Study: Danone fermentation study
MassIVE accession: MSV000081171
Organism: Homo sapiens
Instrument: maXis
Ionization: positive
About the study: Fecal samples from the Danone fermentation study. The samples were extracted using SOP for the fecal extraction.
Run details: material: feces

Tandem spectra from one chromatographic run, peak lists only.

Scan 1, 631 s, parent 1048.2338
(87.0434,2)
(563.3740,2)
(853.5846,2)
(1044.2267,6)
(1044.7302,9)
(1045.2510,18)
(1045.7550,15)
(1046.2506,11)
(1046.7039,31)
(1048.2283,100)

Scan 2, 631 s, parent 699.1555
(87.0428,74)
(99.0815,84)
(117.0921,95)
(233.1753,69)
(244.1642,70)
(247.8302,74)
(267.1775,79)
(389.2513,100)
(447.2937,85)
(696.4645,69)

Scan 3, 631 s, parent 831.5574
(309.2823,20)
(763.4673,8)
(763.5701,100)
(764.5734,52)
(765.5713,17)
(828.5761,6)
(828.6497,4)
(829.6204,8)
(831.5546,4)

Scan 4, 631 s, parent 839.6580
(87.0426,3)
(101.0716,3)
(309.2791,5)
(310.2885,4)
(821.5870,3)
(835.7176,4)
(836.5697,3)
(836.6981,5)
(837.6530,5)
(839.6573,100)

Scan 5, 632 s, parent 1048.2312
(87.0440,3)
(117.0908,3)
(679.4583,4)
(795.5356,3)
(1044.2223,3)
(1045.2472,6)
(1045.7561,9)
(1046.2563,6)
(1046.7048,22)
(1048.2292,100)

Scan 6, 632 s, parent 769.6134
(283.2644,5)
(487.2946,3)
(765.5909,4)
(765.6476,3)
(766.2098,2)
(766.4922,2)
(766.5803,3)
(766.6607,3)
(767.6168,7)
(769.6159,100)

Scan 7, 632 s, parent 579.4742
(101.0658,5)
(207.0950,3)
(295.2027,28)
(296.2057,6)
(532.6785,4)
(565.5102,4)
(576.4142,9)
(576.5087,5)
(577.4113,4)
(579.4745,100)

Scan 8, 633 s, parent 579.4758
(142.9419,4)
(295.2011,22)
(338.1111,4)
(576.3688,4)
(576.4222,4)
(576.5245,4)
(577.3861,5)
(577.4405,4)
(577.4865,6)
(579.4741,100)

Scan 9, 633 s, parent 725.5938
(87.0434,6)
(685.4393,36)
(686.4297,11)
(706.1528,28)
(706.4893,29)
(706.8202,20)
(707.1531,7)
(722.6064,7)
(723.6067,9)
(725.5899,100)

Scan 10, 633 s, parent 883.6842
(861.5873,5)
(879.5897,8)
(879.6807,4)
(879.9285,11)
(880.2734,8)
(880.5887,10)
(881.2626,4)
(881.6454,4)
(881.6904,4)
(883.6852,100)

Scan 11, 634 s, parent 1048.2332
(563.3794,1)
(621.4287,2)
(679.4623,2)
(795.5535,2)
(1044.7418,1)
(1045.2538,10)
(1045.7539,13)
(1046.2604,6)
(1046.7137,12)
(1048.2321,100)

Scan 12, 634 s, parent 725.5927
(87.0436,4)
(685.4327,30)
(686.4330,9)
(706.1468,29)
(706.4858,24)
(706.8137,15)
(723.5055,5)
(723.5463,7)
(723.5859,8)
(725.5891,100)

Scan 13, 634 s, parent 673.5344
(359.2201,9)
(361.2359,97)
(362.2395,26)
(631.3995,7)
(669.9315,13)
(670.4490,9)
(670.9586,10)
(671.5331,19)
(671.9666,9)
(673.5397,100)

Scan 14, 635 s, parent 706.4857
(117.0910,2)
(305.8727,3)
(325.2169,2)
(365.1352,3)
(447.2924,3)
(467.3072,2)
(679.4583,2)
(704.4989,6)
(704.8333,8)
(706.4854,100)

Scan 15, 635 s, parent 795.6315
(309.2776,4)
(389.2581,3)
(554.3781,3)
(679.4562,3)
(792.0477,4)
(792.6230,5)
(793.4924,21)
(793.6081,5)
(793.6747,3)
(795.6328,100)

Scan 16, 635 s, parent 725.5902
(685.4356,23)
(686.4403,10)
(687.4583,6)
(706.1479,15)
(706.4849,13)
(706.8192,6)
(707.1552,6)
(723.5084,6)
(723.5728,10)
(725.5904,100)

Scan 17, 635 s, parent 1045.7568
(447.2908,19)
(505.3330,31)
(563.3798,24)
(679.4631,29)
(737.4901,29)
(738.5101,23)
(795.5477,21)
(969.6715,19)
(1044.2319,23)
(1045.7521,100)

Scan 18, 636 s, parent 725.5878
(588.5344,4)
(685.4320,20)
(686.4368,6)
(706.1510,16)
(706.4841,10)
(706.8145,8)
(707.1449,6)
(723.5165,4)
(723.5758,6)
(725.5872,100)

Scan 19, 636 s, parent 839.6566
(87.0423,3)
(280.2661,2)
(309.2815,3)
(310.2804,2)
(664.6235,3)
(682.6285,4)
(835.6454,2)
(835.7064,2)
(836.5610,2)
(839.6579,100)

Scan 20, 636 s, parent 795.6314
(226.9531,4)
(438.2882,5)
(485.2890,4)
(513.3720,4)
(792.0281,3)
(792.5402,3)
(792.6832,3)
(793.4949,15)
(793.5966,4)
(795.6337,100)

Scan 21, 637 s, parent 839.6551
(309.2846,4)
(310.2823,3)
(664.6186,2)
(682.6266,4)
(706.1533,2)
(835.6160,2)
(835.7053,3)
(836.7098,3)
(837.6620,3)
(839.6574,100)

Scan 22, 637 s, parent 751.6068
(465.3347,5)
(706.1526,6)
(706.5042,5)
(747.5830,5)
(748.4907,5)
(748.8564,5)
(749.5016,8)
(749.5905,14)
(749.8424,11)
(751.6088,100)

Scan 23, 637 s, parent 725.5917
(588.5387,6)
(685.4372,7)
(686.4443,6)
(706.1479,9)
(706.4882,11)
(706.8172,8)
(723.1699,4)
(723.4977,5)
(723.8262,4)
(725.5897,100)

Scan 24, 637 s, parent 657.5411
(317.1685,3)
(343.2294,3)
(344.2361,3)
(345.2402,77)
(346.2443,13)
(588.5336,78)
(589.4772,5)
(589.5347,20)
(655.5298,11)
(657.5454,100)

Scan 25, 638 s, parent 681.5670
(337.1028,44)
(338.1092,14)
(365.1367,94)
(366.1401,30)
(367.1382,6)
(664.4606,6)
(678.4147,15)
(678.5033,7)
(679.5438,10)
(681.5651,100)

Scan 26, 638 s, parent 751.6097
(101.0697,4)
(465.3400,8)
(706.1387,4)
(706.4722,3)
(748.5026,5)
(749.5204,6)
(749.5575,6)
(749.6028,12)
(749.8406,6)
(751.6054,100)

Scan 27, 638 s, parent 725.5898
(87.0448,4)
(685.4396,8)
(706.1525,9)
(706.4861,11)
(706.8173,7)
(707.1500,4)
(723.1730,4)
(723.5082,7)
(723.8259,4)
(725.5905,100)

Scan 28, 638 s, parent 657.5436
(345.2404,59)
(346.2461,24)
(347.2549,2)
(588.5336,24)
(589.4677,3)
(589.5374,19)
(590.5391,6)
(591.4438,3)
(655.5374,3)
(657.5432,100)

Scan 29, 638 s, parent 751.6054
(471.3106,4)
(706.1573,3)
(706.4873,3)
(748.4932,6)
(748.5766,4)
(748.6096,3)
(749.5052,13)
(749.5903,12)
(749.8381,9)
(751.6074,100)

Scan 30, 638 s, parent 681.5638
(337.1063,26)
(338.1117,7)
(365.1342,64)
(366.1396,19)
(663.4567,4)
(678.4125,11)
(678.5850,4)
(679.4258,4)
(679.5737,6)
(681.5641,100)

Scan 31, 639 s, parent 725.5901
(588.5267,3)
(685.4343,6)
(686.4365,4)
(706.1512,8)
(706.4875,10)
(706.8218,5)
(723.1614,7)
(723.5026,9)
(723.8219,4)
(725.5892,100)

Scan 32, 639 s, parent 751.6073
(309.2779,5)
(310.2816,2)
(465.3336,3)
(706.1654,3)
(748.5098,3)
(748.5970,3)
(749.5051,7)
(749.6039,6)
(749.8403,7)
(751.6046,100)

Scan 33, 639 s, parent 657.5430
(337.1085,5)
(345.2398,54)
(346.2117,3)
(346.2427,9)
(588.5347,18)
(589.5286,11)
(590.5543,6)
(654.5140,4)
(655.5270,8)
(657.5447,100)

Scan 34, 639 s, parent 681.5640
(337.1053,39)
(338.1074,5)
(365.1364,77)
(366.1393,13)
(367.1395,3)
(439.2097,4)
(678.4075,15)
(679.4583,5)
(679.5331,9)
(681.5622,100)

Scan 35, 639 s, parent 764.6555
(101.0696,73)
(283.2632,100)
(284.2652,22)
(365.1331,11)
(706.1526,14)
(706.4879,14)
(706.8142,23)
(707.1524,13)
(762.5573,9)
(764.6563,60)

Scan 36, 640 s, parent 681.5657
(337.1050,29)
(338.1062,5)
(365.1346,57)
(366.1412,15)
(367.1350,3)
(663.4585,3)
(678.4174,4)
(679.4057,3)
(679.5437,8)
(681.5651,100)

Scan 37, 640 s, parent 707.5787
(365.1359,72)
(389.2540,30)
(409.2688,35)
(447.2985,32)
(621.4204,32)
(679.4579,34)
(704.8365,35)
(705.1654,43)
(705.8013,32)
(707.5802,100)

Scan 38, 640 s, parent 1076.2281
(87.0448,4)
(158.9614,3)
(200.1190,6)
(1047.7366,7)
(1048.2461,4)
(1053.2195,5)
(1073.2236,6)
(1073.7596,11)
(1074.2500,11)
(1076.2334,100)

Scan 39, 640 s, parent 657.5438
(311.2928,7)
(319.1827,5)
(345.2395,77)
(346.2432,21)
(588.5287,20)
(589.5060,6)
(654.4163,5)
(655.4380,7)
(655.5198,18)
(657.5455,100)

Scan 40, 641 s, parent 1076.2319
(87.0430,10)
(1047.7054,5)
(1048.2473,4)
(1049.2108,4)
(1052.7268,7)
(1053.2275,10)
(1073.2461,8)
(1073.7478,26)
(1074.2582,19)
(1076.2251,100)

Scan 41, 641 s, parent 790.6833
(309.2798,100)
(310.2816,20)
(325.2188,10)
(445.2305,8)
(747.4813,9)
(786.5417,14)
(787.0432,20)
(787.5416,14)
(788.5361,13)
(790.6799,59)

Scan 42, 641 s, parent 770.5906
(365.1365,17)
(702.5972,100)
(703.5990,45)
(704.6075,23)
(706.6354,16)
(767.5336,28)
(767.5825,28)
(767.6125,42)
(767.6570,20)
(768.5914,16)

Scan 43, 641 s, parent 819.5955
(87.0437,59)
(503.3261,21)
(815.5620,39)
(815.6474,60)
(816.0574,66)
(816.5095,30)
(816.5778,31)
(816.6465,27)
(817.5925,23)
(819.5917,100)

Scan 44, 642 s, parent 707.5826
(325.2213,15)
(365.1353,41)
(389.2541,14)
(409.2655,15)
(704.4927,25)
(704.8367,34)
(705.1694,27)
(705.4772,17)
(705.8029,26)
(707.5781,100)

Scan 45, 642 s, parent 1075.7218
(87.0461,6)
(99.0789,4)
(203.1134,3)
(561.3547,3)
(1048.2455,6)
(1052.7222,10)
(1053.2251,5)
(1073.2551,24)
(1073.7529,26)
(1075.7281,100)

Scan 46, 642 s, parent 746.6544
(309.2813,100)
(310.2839,26)
(676.5806,46)
(677.5847,27)
(725.1685,17)
(725.4896,26)
(726.1628,28)
(744.5001,32)
(744.8411,20)
(746.6448,41)

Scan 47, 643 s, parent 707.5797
(175.1321,8)
(365.1371,35)
(389.2523,8)
(438.2893,8)
(447.2884,10)
(467.3081,8)
(705.1670,11)
(705.4787,8)
(705.7960,10)
(707.5804,100)

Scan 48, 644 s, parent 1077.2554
(87.0447,8)
(1052.7343,5)
(1053.2268,8)
(1073.2440,6)
(1073.7465,15)
(1074.2532,13)
(1074.7727,8)
(1075.2695,5)
(1075.7278,100)
(1077.2468,53)

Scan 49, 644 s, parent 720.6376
(87.0440,39)
(99.0815,12)
(117.0903,21)
(175.1307,16)
(186.1272,10)
(283.2635,100)
(284.2696,38)
(447.2937,11)
(718.5898,19)
(720.6371,36)

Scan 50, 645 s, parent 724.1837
(87.0442,31)
(283.2633,100)
(284.2683,43)
(685.4426,59)
(686.4359,30)
(720.6342,52)
(721.5146,27)
(721.5630,20)
(721.6428,40)
(724.1769,30)

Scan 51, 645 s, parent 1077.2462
(87.0445,11)
(1073.2539,13)
(1073.7488,28)
(1074.0889,5)
(1074.2734,15)
(1074.7776,16)
(1075.2878,9)
(1075.6335,7)
(1075.7324,100)
(1077.2520,97)

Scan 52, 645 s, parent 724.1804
(87.0444,25)
(117.0899,25)
(283.2637,100)
(325.2209,25)
(496.3347,22)
(685.4399,47)
(686.4426,24)
(720.6314,30)
(721.6425,22)
(724.1732,54)

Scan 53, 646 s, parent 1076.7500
(87.0449,5)
(795.5358,3)
(1052.7229,3)
(1053.2042,3)
(1073.2452,9)
(1073.7438,11)
(1074.2722,11)
(1074.7548,11)
(1074.8311,3)
(1076.7468,100)

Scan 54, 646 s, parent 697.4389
(233.0772,68)
(305.8629,25)
(309.2775,35)
(409.2598,23)
(629.4537,100)
(630.4611,58)
(631.4480,22)
(693.5079,23)
(695.5607,22)
(697.4412,87)

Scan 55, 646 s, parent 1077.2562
(81.0319,3)
(87.0433,3)
(737.5255,4)
(1052.7310,4)
(1073.2582,3)
(1074.2866,6)
(1074.7693,14)
(1075.2716,4)
(1075.7273,42)
(1077.2493,100)

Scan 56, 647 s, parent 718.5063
(87.0426,20)
(99.0802,25)
(233.1742,18)
(283.2624,100)
(284.2665,19)
(467.3126,21)
(563.3878,19)
(715.4812,19)
(715.5380,19)
(715.8159,26)

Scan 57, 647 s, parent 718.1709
(81.0305,26)
(117.0908,54)
(175.1334,27)
(247.8308,29)
(283.2635,100)
(438.2842,28)
(496.3255,27)
(715.4838,48)
(715.5432,22)
(715.8135,31)

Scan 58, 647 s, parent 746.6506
(309.2789,100)
(310.2817,29)
(676.5880,86)
(677.5905,29)
(725.4979,45)
(725.8369,37)
(726.1672,30)
(726.4973,24)
(744.8308,41)
(746.6474,50)

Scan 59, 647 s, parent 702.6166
(228.8156,17)
(309.2813,100)
(310.2860,28)
(365.1328,95)
(679.4545,18)
(698.9542,39)
(699.4617,41)
(699.9774,27)
(700.4656,20)
(702.6137,54)

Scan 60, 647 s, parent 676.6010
(283.2651,69)
(284.2654,10)
(337.1042,42)
(365.1349,100)
(366.1435,24)
(631.4080,5)
(662.6099,8)
(673.5492,8)
(674.5472,5)
(676.6017,32)

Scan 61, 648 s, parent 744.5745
(309.2796,64)
(310.2839,23)
(676.5828,100)
(677.5871,53)
(678.5923,14)
(725.5013,36)
(725.8297,35)
(726.1647,27)
(741.5762,16)
(742.5641,15)

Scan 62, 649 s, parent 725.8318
(117.0909,3)
(186.1240,2)
(325.2191,2)
(467.3067,2)
(679.4598,3)
(685.4294,2)
(723.4922,4)
(723.8456,6)
(724.1816,11)
(725.8315,100)

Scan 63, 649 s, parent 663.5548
(189.0989,2)
(293.2018,2)
(307.9544,2)
(311.2966,2)
(320.1910,2)
(325.1966,3)
(334.1962,2)
(661.4434,8)
(661.5309,7)
(663.5528,100)

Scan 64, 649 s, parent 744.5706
(309.2788,55)
(676.5836,100)
(677.5892,42)
(678.5997,20)
(698.5544,11)
(725.5007,23)
(725.8408,35)
(726.1627,18)
(741.5607,14)
(742.5964,13)

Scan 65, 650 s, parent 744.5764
(309.2787,45)
(676.5821,100)
(677.5815,49)
(725.4952,44)
(725.8344,36)
(726.1594,24)
(740.6182,8)
(741.5596,13)
(742.5375,10)
(744.5807,10)

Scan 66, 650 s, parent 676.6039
(283.2639,58)
(284.2668,27)
(285.2721,5)
(337.1067,28)
(365.1363,100)
(366.1403,14)
(631.4042,5)
(673.5024,5)
(673.5363,5)
(676.6038,49)

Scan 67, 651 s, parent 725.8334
(87.0439,2)
(117.0907,3)
(325.2216,2)
(438.2902,3)
(563.3765,2)
(679.4550,2)
(685.4391,2)
(723.8450,8)
(724.1817,9)
(725.8335,100)

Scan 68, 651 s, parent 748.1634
(309.2774,100)
(676.5882,89)
(677.5909,82)
(725.4964,98)
(725.8353,99)
(726.1636,100)
(726.4958,58)
(744.5060,70)
(744.8387,73)
(746.6425,38)

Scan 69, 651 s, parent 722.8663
(99.0815,32)
(117.0903,31)
(283.2638,100)
(305.8738,38)
(467.3085,40)
(505.3351,43)
(525.3497,41)
(621.4151,42)
(679.4658,36)
(720.6342,46)

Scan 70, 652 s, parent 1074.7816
(117.0913,40)
(389.2506,24)
(505.3289,23)
(679.4643,25)
(795.5389,20)
(853.5869,29)
(912.6243,21)
(970.6779,22)
(1073.2509,24)
(1074.7756,100)

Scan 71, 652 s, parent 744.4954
(309.2843,48)
(676.5817,46)
(677.5988,32)
(725.4993,55)
(725.8375,80)
(726.1689,28)
(726.4969,21)
(741.5572,23)
(742.8333,23)
(744.4955,100)

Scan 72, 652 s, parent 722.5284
(283.2642,88)
(305.8722,100)
(325.2209,95)
(447.2906,73)
(467.3121,71)
(505.3340,69)
(563.3708,68)
(621.4207,81)
(679.4584,68)
(680.4665,68)

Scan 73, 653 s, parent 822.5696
(175.1338,5)
(612.3947,5)
(818.5349,5)
(819.6606,6)
(820.2219,7)
(820.5685,26)
(820.6675,5)
(820.9219,19)
(821.0571,9)
(822.5623,100)

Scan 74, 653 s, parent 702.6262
(101.0689,12)
(309.2800,100)
(310.2812,20)
(337.1125,15)
(365.1354,28)
(698.9503,17)
(699.4615,27)
(699.5444,16)
(699.9780,20)
(702.6233,33)

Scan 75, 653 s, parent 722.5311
(99.0807,61)
(117.0911,100)
(175.1320,61)
(233.1751,59)
(305.8754,55)
(325.2193,64)
(389.2517,75)
(438.2878,55)
(447.2930,57)
(505.3359,57)

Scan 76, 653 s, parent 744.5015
(87.0450,19)
(309.2793,46)
(676.5883,29)
(677.5874,32)
(725.4962,66)
(725.8259,67)
(726.1616,37)
(726.5007,20)
(742.8384,22)
(744.5049,100)

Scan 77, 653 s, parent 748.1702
(309.2786,61)
(725.4987,76)
(725.8330,100)
(726.1680,64)
(744.1544,31)
(744.5034,83)
(744.8341,58)
(745.1655,58)
(745.5005,27)
(746.6448,31)

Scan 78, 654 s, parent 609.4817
(87.0417,9)
(284.2749,9)
(327.2283,85)
(328.2332,9)
(444.9878,9)
(593.7273,7)
(606.4680,9)
(607.5267,8)
(607.8509,8)
(609.4811,100)

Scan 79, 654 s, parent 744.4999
(309.2794,44)
(676.5930,20)
(725.4991,55)
(725.8348,66)
(726.1703,44)
(726.5049,22)
(742.5073,21)
(742.5691,16)
(742.8471,39)
(744.5018,100)

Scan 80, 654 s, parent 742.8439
(87.0426,25)
(117.0921,25)
(309.2782,100)
(327.2320,17)
(428.1407,16)
(676.6069,24)
(725.4988,69)
(739.5807,49)
(740.5919,17)
(741.1985,19)

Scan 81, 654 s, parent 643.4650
(233.0757,46)
(329.1794,12)
(329.2442,61)
(640.4130,37)
(640.5042,11)
(640.5425,29)
(640.9301,12)
(641.4502,18)
(641.5479,100)
(641.9631,13)

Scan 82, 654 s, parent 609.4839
(89.0656,12)
(90.9777,14)
(164.9267,10)
(186.1345,12)
(204.1318,12)
(327.2292,100)
(328.2263,11)
(606.4276,10)
(607.4281,14)
(609.4835,96)

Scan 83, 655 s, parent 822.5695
(99.0799,8)
(117.0915,11)
(409.2664,9)
(726.1644,10)
(803.2276,7)
(819.5782,7)
(820.2444,11)
(820.5869,31)
(820.9186,14)
(822.5671,100)

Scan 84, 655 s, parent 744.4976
(87.0434,11)
(309.2769,19)
(676.5855,8)
(725.4993,48)
(725.8336,51)
(726.1704,40)
(726.4965,13)
(742.5116,27)
(742.8507,26)
(744.5040,100)

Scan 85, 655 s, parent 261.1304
(90.9776,5)
(163.0072,5)
(225.1333,7)
(259.1143,3)
(261.1306,100)

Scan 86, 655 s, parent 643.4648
(233.0756,88)
(329.2472,32)
(333.2046,22)
(343.2203,19)
(640.4073,89)
(640.5480,25)
(640.9181,27)
(641.4395,31)
(641.5433,52)
(643.4658,100)

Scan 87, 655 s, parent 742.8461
(87.0432,78)
(309.2823,78)
(425.2153,37)
(725.5020,100)
(725.8306,72)
(726.1730,40)
(739.5980,58)
(740.5551,38)
(740.8549,48)
(742.8554,85)

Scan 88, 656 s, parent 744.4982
(87.0432,8)
(309.2782,20)
(725.4982,21)
(725.8335,45)
(726.1635,19)
(726.5044,9)
(741.1920,6)
(742.5076,20)
(742.8477,12)
(744.5018,100)

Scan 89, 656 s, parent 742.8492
(87.0429,86)
(117.0894,44)
(200.1196,51)
(309.2786,73)
(401.2302,44)
(725.5050,82)
(725.8405,56)
(739.6064,100)
(740.6241,50)
(740.8566,61)

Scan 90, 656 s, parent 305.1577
(91.0477,4)
(113.0590,12)
(157.8717,3)
(183.1048,4)
(212.2379,9)
(213.0568,4)
(226.9762,5)
(245.1532,4)
(303.1406,15)
(305.1564,100)

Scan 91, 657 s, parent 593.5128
(262.2521,7)
(309.3354,7)
(310.3114,41)
(311.3133,8)
(327.3365,8)
(476.0934,3)
(590.0661,6)
(590.4050,8)
(591.4951,8)
(593.5136,100)

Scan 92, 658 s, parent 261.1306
(90.9757,12)
(190.9713,4)
(204.0575,3)
(245.0617,2)
(261.1285,100)

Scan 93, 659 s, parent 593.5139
(215.1576,3)
(255.0546,4)
(258.8860,3)
(310.3090,22)
(327.3393,7)
(365.1364,4)
(525.2919,3)
(574.5577,4)
(591.3804,6)
(593.5143,100)

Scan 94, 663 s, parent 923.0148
(229.9223,10)
(247.9331,15)
(250.9122,10)
(319.9345,10)
(321.9310,15)
(565.9644,30)
(677.9767,59)
(678.9827,10)
(789.9894,62)
(923.0146,100)

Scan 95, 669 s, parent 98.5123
(78.0001,14)
(80.9728,5)
(86.0040,7)
(87.0035,100)
(88.0063,9)
(90.9482,6)
(95.0116,9)
(96.0102,76)
(97.0099,18)

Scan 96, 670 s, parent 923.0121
(247.9330,14)
(319.9348,7)
(321.9297,9)
(433.9443,7)
(453.9479,8)
(565.9613,19)
(677.9767,40)
(678.9746,7)
(789.9897,53)
(923.0127,100)

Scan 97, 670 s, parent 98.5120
(78.0008,8)
(82.9977,7)
(86.0061,6)
(87.0039,100)
(88.0039,4)
(90.9488,6)
(95.0122,11)
(96.0094,87)
(97.0096,18)

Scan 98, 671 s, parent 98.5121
(86.0063,9)
(86.9820,5)
(87.0048,65)
(88.0054,9)
(90.9483,7)
(95.0124,6)
(96.0095,100)
(97.0070,5)

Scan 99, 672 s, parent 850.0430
(98.9834,5)
(563.9639,4)
(675.9925,7)
(807.9966,100)
(809.0049,18)
(850.0437,12)

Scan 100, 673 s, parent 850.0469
(246.9197,5)
(256.9689,4)
(431.9418,6)
(675.9882,6)
(807.9991,100)
(809.0016,12)
(850.0457,25)
